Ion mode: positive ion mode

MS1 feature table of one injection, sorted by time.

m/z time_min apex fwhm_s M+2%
115.971 4.76 1.7e1 14 -
159.975 4.76 9.1e0 4 -
479.130 4.77 3.2e1 3 -
596.182 4.77 1.3e1 5 -
321.072 4.78 4.8e1 4 -
112.019 4.79 1.7e1 11 -
128.958 4.80 4.9e1 3 -
114.976 4.80 1.2e1 4 -
111.987 4.81 1.6e1 5 -
159.967 4.81 1.1e1 7 -
171.997 4.82 1.2e1 7 -
207.067 4.83 1.5e1 3 -
169.985 4.83 1.3e1 14 -
156.974 4.83 1.1e1 4 -
854.155 4.84 4.7e1 3 -
758.357 4.84 2.1e1 4 -
823.214 4.85 3.6e1 4 -
147.046 4.85 3.1e1 4 -
678.099 4.85 2.7e1 3 -
812.673 4.85 1.9e1 3 -
428.575 4.85 1.3e1 4 -
944.150 4.85 9.1e0 5 -
855.151 4.85 4.8e1 4 -
802.593 4.85 1.6e1 4 -
858.152 4.85 1.6e1 3 -
763.165 4.85 1.4e1 5 -
798.675 4.85 1.1e1 3 -
813.184 4.86 3.3e1 4 -
1542.441 4.86 2.1e1 3 -
824.642 4.86 1.6e1 4 -
797.677 4.87 3.0e1 4 -
793.207 4.88 5.0e1 4 -
648.092 4.88 3.1e1 4 -
413.069 4.88 2.7e1 4 -
773.840 4.88 2.5e1 3 -
1596.360 4.88 2.5e1 4 -
211.135 4.88 1.6e1 3 -
827.143 4.89 2.5e1 5 -
385.132 4.90 4.6e1 4 -
625.180 4.90 1.3e1 7 -
577.161 4.92 3.5e1 6 -
154.995 4.92 1.1e1 5 -
111.990 4.94 1.5e1 10 -
671.181 4.94 9.6e0 4 -
145.938 4.95 1.7e1 4 -
207.070 4.96 3.1e1 2 -
112.018 4.96 1.9e1 8 -
171.998 4.96 1.3e1 3 -
141.965 4.96 3.4e1 10 -
355.128 4.97 1.8e1 4 -
182.198 4.98 4.6e1 4 -
671.200 4.98 4.3e1 5 -
115.968 5.01 1.5e1 6 -
595.179 5.01 3.9e1 17 -
671.180 5.01 3.1e1 4 -
596.191 5.01 1.3e1 4 -
158.007 5.02 2.2e1 6 -
493.133 5.03 2.5e1 4 -
158.011 5.03 1.9e1 5 -
738.127 5.03 1.8e1 3 -
145.933 5.03 1.3e1 5 -
569.327 5.04 2.7e1 2 -
209.162 5.04 1.9e1 3 -
331.086 5.04 1.4e1 8 -
565.158 5.05 1.2e1 6 -
156.971 5.06 1.1e1 8 -
110.020 5.07 1.8e1 17 -
112.020 5.07 1.7e1 10 -
115.967 5.07 1.4e1 5 -
347.085 5.08 3.1e1 3 -
127.042 5.11 1.3e1 3 -
159.971 5.12 1.4e1 3 -
552.266 5.13 1.6e1 4 -
141.963 5.14 3.3e1 10 -
171.996 5.15 2.1e1 5 -
169.986 5.16 1.9e1 4 -
336.189 5.17 1.4e1 4 -
145.934 5.17 1.5e1 3 -
130.012 5.17 1.4e1 16 -
128.956 5.18 4.5e1 16 -
100.511 5.23 1.3e1 12 -
331.091 5.23 1.9e1 3 -
112.017 5.23 1.7e1 13 -
139.993 5.24 1.0e1 6 -
154.996 5.24 9.1e0 2 -
891.191 5.25 1.8e1 4 -
128.953 5.26 5.0e1 6 -
861.219 5.26 3.3e1 3 -
172.007 5.26 1.4e1 3 -
169.979 5.26 1.2e1 6 -
163.046 5.27 1.2e1 2 -
128.958 5.28 4.5e1 4 -
633.092 5.28 2.4e1 4 -
145.935 5.28 1.6e1 4 -
830.197 5.28 1.6e1 3 -
1041.193 5.29 3.3e1 3 -
589.100 5.29 2.1e1 4 -
522.260 5.29 1.9e1 4 -
509.139 5.29 1.7e1 2 -
495.690 5.29 1.5e1 4 -
1040.206 5.30 3.3e1 2 -
469.048 5.30 1.5e1 5 -
1007.233 5.30 1.0e1 3 -
956.253 5.31 1.2e1 2 -
829.201 5.32 3.7e1 5 -
141.966 5.32 3.2e1 4 -
507.121 5.33 3.0e1 3 -
171.998 5.33 1.5e1 3 -
156.972 5.33 1.2e1 8 -
111.987 5.34 1.9e1 9 -
182.972 5.34 1.0e1 5 -
351.086 5.34 2.4e1 3 -
130.011 5.34 1.5e1 6 -
149.136 5.36 1.6e1 2 -
149.959 5.36 9.1e0 10 -
111.984 5.37 2.0e1 5 -
186.965 5.38 4.4e1 4 -
139.991 5.38 9.9e0 2 -
169.984 5.39 1.8e1 8 -
835.290 5.40 2.5e1 5 -
158.009 5.41 2.7e1 15 -
111.525 5.41 9.1e0 4 -
141.963 5.44 3.8e1 21 -
159.973 5.45 1.3e1 5 -
100.509 5.45 1.2e1 6 -
115.970 5.47 1.8e1 11 -
154.994 5.47 1.7e1 6 -
112.963 5.47 1.3e1 6 -
392.264 5.49 1.4e1 5 -
156.972 5.50 1.2e1 5 -
130.013 5.51 1.2e1 6 -
117.940 5.53 1.2e1 8 -
746.206 5.54 4.2e1 4 -
790.144 5.54 1.9e1 3 -
110.018 5.55 1.6e1 4 -
711.211 5.55 1.4e1 4 -
159.968 5.56 1.2e1 8 -
557.179 5.56 3.7e1 3 -
801.224 5.56 3.0e1 5 -
715.208 5.56 2.5e1 4 -
111.988 5.57 1.9e1 11 -
130.010 5.58 1.5e1 15 -
115.969 5.60 1.3e1 7 -
100.509 5.60 1.0e1 5 -
182.985 5.61 1.4e1 4 -
158.010 5.62 1.8e1 3 -
599.325 5.65 2.1e1 3 -
186.963 5.66 4.9e1 45 -
563.304 5.67 1.6e1 4 -
171.995 5.67 1.2e1 5 -
803.240 5.67 4.1e1 2 -
437.166 5.67 2.5e1 4 -
112.965 5.67 1.2e1 3 -
567.177 5.70 5.1e1 3 -
115.964 5.71 1.2e1 4 -
423.187 5.72 1.3e1 2 -
579.143 5.72 3.4e1 4 -
771.221 5.74 4.4e1 2 -
169.979 5.74 1.6e1 12 -
156.969 5.74 1.0e1 5 -
149.958 5.75 9.8e0 7 -
141.966 5.78 3.4e1 10 -
468.241 5.83 3.8e1 2 -
719.223 5.83 1.8e1 5 -
111.989 5.83 1.6e1 7 -
139.029 5.83 1.0e1 7 -
141.965 5.84 3.4e1 4 -
139.992 5.85 1.3e1 4 -
130.014 5.85 1.2e1 7 -
143.966 5.85 1.0e1 7 -
236.948 5.89 1.0e1 5 -
139.041 5.89 2.8e1 3 -
237.965 5.90 3.3e1 4 -
831.249 5.90 1.8e1 3 -
171.149 5.90 1.3e1 4 -
169.985 5.91 1.6e1 4 -
358.148 5.93 1.7e1 3 -
102.022 5.93 1.2e1 5 -
341.147 5.94 1.2e1 4 -
159.970 5.95 1.8e1 9 -
139.986 5.95 1.1e1 3 -
1462.305 5.96 1.0e1 4 -
114.972 5.97 1.4e1 20 -
111.986 5.98 2.3e1 16 -
154.999 6.00 2.2e1 9 -
111.522 6.00 1.0e1 11 -
156.966 6.00 9.4e0 4 -
158.007 6.02 2.8e1 16 -
469.119 6.05 2.5e1 3 -
130.012 6.05 1.4e1 10 -
353.097 6.06 1.8e1 4 -
659.205 6.07 4.8e1 3 -
169.982 6.09 1.7e1 8 -
139.992 6.09 1.5e1 7 -
112.966 6.09 1.4e1 6 -
141.964 6.11 3.4e1 12 -
671.222 6.11 2.1e1 4 -
184.986 6.11 9.7e0 3 -
115.969 6.13 1.8e1 30 -
126.960 6.13 9.1e0 7 -
